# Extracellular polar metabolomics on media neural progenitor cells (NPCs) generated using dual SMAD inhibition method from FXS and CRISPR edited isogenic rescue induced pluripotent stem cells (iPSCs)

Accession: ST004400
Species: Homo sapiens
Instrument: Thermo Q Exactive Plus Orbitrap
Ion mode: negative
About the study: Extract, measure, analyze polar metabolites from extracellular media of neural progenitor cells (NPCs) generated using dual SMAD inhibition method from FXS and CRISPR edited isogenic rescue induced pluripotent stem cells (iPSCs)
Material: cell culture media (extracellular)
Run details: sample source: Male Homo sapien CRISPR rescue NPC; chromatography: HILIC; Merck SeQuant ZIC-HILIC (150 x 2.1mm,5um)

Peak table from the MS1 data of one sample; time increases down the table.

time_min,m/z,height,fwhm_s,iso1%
8.82,138.030,8.7e4,7,-
8.82,154.050,8.5e4,39,-
8.82,138.055,8.0e4,26,-
8.82,153.066,6.9e4,9,-
8.82,364.984,6.8e4,18,-
8.82,443.940,5.7e4,11,20
8.82,96.044,5.7e4,6,-
8.83,309.032,8.1e4,7,-
8.85,91.029,4.7e5,4,-
8.85,154.011,3.6e5,13,-
8.85,305.996,1.8e5,10,-
8.85,89.042,1.6e5,11,-
8.85,194.004,8.8e4,10,-
8.85,309.019,6.6e4,8,12
8.85,171.077,6.1e4,9,-
8.85,331.014,5.4e4,10,-
8.85,383.973,3.9e5,13,19
8.85,461.951,1.5e5,11,-
8.87,122.035,5.6e5,10,-
8.87,148.051,5.5e5,10,-
8.87,363.984,5.1e5,17,-
8.87,130.040,4.6e5,9,-
8.87,133.051,4.3e5,9,-
8.87,134.035,4.2e5,10,-
8.87,147.067,3.2e5,7,-
8.87,198.078,2.8e5,9,-
8.87,172.062,2.6e5,6,-
8.87,160.051,2.6e5,6,-
8.87,144.056,2.4e5,9,-
8.87,162.066,2.2e5,16,-
8.87,202.073,2.1e5,10,-
8.87,158.046,1.9e5,4,-
8.87,119.024,1.9e5,10,-
8.87,146.036,1.8e5,21,-
8.87,183.067,1.7e5,4,-
8.87,132.036,1.7e5,9,-
8.87,201.077,1.6e5,9,-
8.87,173.082,1.6e5,9,-
8.87,174.066,1.4e5,6,-
8.87,116.024,1.4e5,9,-
8.87,158.071,1.3e5,7,-
8.87,150.030,1.3e5,14,-
8.87,200.093,1.3e5,13,-
8.87,164.046,1.2e5,13,-
8.87,108.055,1.1e5,7,-
8.87,162.077,1.1e5,9,-
8.87,119.060,1.1e5,7,-
8.87,196.062,1.1e5,11,-
8.87,89.013,1.0e5,6,-
8.87,199.061,1.0e5,9,-
8.87,94.971,1.0e5,21,-
8.87,191.056,9.6e4,17,-
8.87,211.073,9.5e4,7,-
8.87,176.057,8.4e4,7,-
8.87,158.035,8.1e4,6,-
8.87,169.051,7.6e4,9,-
8.87,185.046,7.6e4,10,-
8.87,178.061,7.6e4,7,-
8.87,172.949,7.5e4,7,-
8.87,142.040,7.5e4,7,-
8.87,199.073,7.4e4,6,-
8.87,203.093,7.4e4,6,-
8.87,205.072,7.3e4,7,-
8.87,92.974,6.3e4,6,-
8.87,365.979,6.0e4,17,-
8.87,96.055,5.9e4,7,-
8.87,217.072,5.9e4,6,-
8.87,162.030,5.8e4,7,-
8.87,254.105,5.6e4,6,-
8.89,132.035,1.3e5,10,-
8.89,192.013,1.2e5,22,-
8.89,179.034,5.7e4,26,-
8.92,180.033,1.1e5,90,-
8.92,172.969,8.8e4,33,-
8.92,519.938,7.5e4,17,34
8.92,441.961,2.8e5,15,22
8.94,146.027,1.9e5,22,-
8.94,308.099,7.1e4,13,-
8.97,146.064,7.1e4,13,-
8.97,95.983,6.8e4,7,-
8.97,102.026,6.2e4,6,-
8.97,156.951,5.9e4,9,-
8.99,119.060,8.9e4,7,-
9.01,75.007,6.7e5,6,-
9.01,135.030,1.8e5,37,-
9.01,211.999,9.6e4,12,-
9.01,249.985,8.4e4,11,-
9.01,120.019,8.3e4,6,-
9.01,372.936,7.6e4,12,-
9.01,117.054,6.7e4,10,-
9.01,169.051,6.6e4,6,-
9.01,199.073,6.6e4,6,-
9.01,203.093,6.3e4,6,-
9.04,94.976,2.1e5,10,-
9.04,278.999,1.6e5,13,-
9.04,426.968,1.6e5,10,13
9.04,94.991,1.4e5,6,-
9.04,92.974,8.7e4,24,-
9.04,132.037,8.1e4,39,-
9.04,260.024,7.3e4,13,-
9.04,150.937,5.7e4,16,-
9.06,112.015,2.8e5,20,-
9.06,94.982,2.7e5,10,-
9.06,89.012,1.1e5,10,-
9.06,253.032,9.2e4,16,-
9.06,274.105,9.0e4,10,-
9.07,582.923,5.4e4,17,-
9.08,197.006,2.1e5,13,-
9.08,158.017,1.8e5,14,-
9.08,504.946,1.4e5,13,-
9.11,91.029,6.0e5,12,-
9.11,74.992,1.8e5,10,-
9.11,94.003,9.7e4,6,-
9.11,139.039,9.1e4,56,-
9.11,146.054,8.9e4,16,-
9.11,135.019,8.8e4,9,-
9.11,95.012,8.4e4,10,-
9.11,118.003,8.2e4,22,-
9.13,212.937,6.5e4,7,-
9.13,330.980,5.9e4,7,-
9.13,220.083,5.7e4,7,-
9.13,134.959,5.5e4,16,-
9.13,221.067,5.4e4,17,-
9.16,94.991,1.5e5,4,-
9.16,135.066,7.1e4,6,-
9.16,126.019,6.1e4,20,-
9.18,133.051,4.0e5,19,-
9.18,183.067,1.2e5,9,-
9.18,164.082,9.9e4,29,-
9.18,185.111,9.4e4,419,-
9.18,117.054,6.8e4,9,-
9.18,187.097,5.8e4,13,-
9.18,176.046,5.5e4,6,-
9.18,215.093,5.4e4,7,-
9.20,75.007,5.9e5,6,-
9.20,93.033,5.8e5,39,-
9.20,296.038,2.9e5,24,11
9.20,94.984,8.2e4,13,-
9.20,146.064,7.6e4,7,-
9.20,153.030,6.4e4,22,-
9.20,145.040,5.3e4,6,-
9.23,191.019,4.6e5,19,-
9.23,195.905,6.4e4,9,-
9.23,235.953,6.1e4,10,-
9.25,123.901,1.2e5,75,-
9.25,94.003,1.0e5,6,-
9.25,172.949,1.0e5,13,-
9.25,294.974,6.3e4,13,-
9.25,241.020,5.9e4,13,-
9.28,83.024,6.7e5,17,-
9.28,78.965,4.9e5,10,-
9.28,133.991,9.8e4,32,-
9.28,209.030,9.4e4,16,-
9.28,258.921,7.3e4,52,-
9.28,260.999,6.6e5,16,7
9.28,300.991,7.3e4,16,-
9.30,118.040,6.4e5,24,-
9.30,120.056,5.8e5,19,-
9.30,91.029,5.5e5,9,-
9.30,130.040,5.3e5,17,-
9.30,157.051,5.2e5,7,-
9.30,159.067,5.0e5,7,-
9.30,151.984,4.3e5,13,-
9.30,147.067,3.3e5,17,-
9.30,94.976,2.5e5,13,-
9.30,144.056,2.3e5,19,-
9.30,133.040,2.0e5,17,-
9.30,146.071,1.9e5,19,-
9.30,119.024,1.9e5,7,-
9.30,213.089,1.8e5,9,-
9.30,201.077,1.7e5,16,-
9.30,214.073,1.7e5,19,-
9.30,158.046,1.5e5,23,-
9.30,119.060,1.4e5,6,-
9.30,185.082,1.4e5,36,-
9.30,164.046,1.4e5,16,-
9.30,89.013,1.4e5,6,-
9.30,199.062,1.2e5,7,-
9.30,191.057,1.1e5,16,-
9.30,501.024,1.0e5,7,-
9.30,212.094,9.9e4,29,-
9.30,185.046,9.8e4,6,-
9.30,155.035,9.7e4,6,-
9.30,165.077,9.3e4,7,-
9.30,158.035,9.0e4,6,-
9.30,203.056,8.5e4,16,-
9.30,95.012,8.2e4,9,-
9.30,204.088,8.0e4,13,-
9.30,252.100,7.7e4,4,-
9.30,165.066,7.3e4,19,-
9.30,523.006,6.5e4,12,-
9.30,213.078,6.4e4,17,-
9.30,155.045,6.3e4,12,-
9.30,490.960,6.3e4,10,24
9.30,122.043,6.2e4,6,-
9.30,182.046,5.9e4,6,-
9.32,116.024,1.8e5,19,-
9.32,135.055,1.4e5,32,-
9.32,74.006,1.2e5,12,-
9.32,174.066,1.2e5,7,-
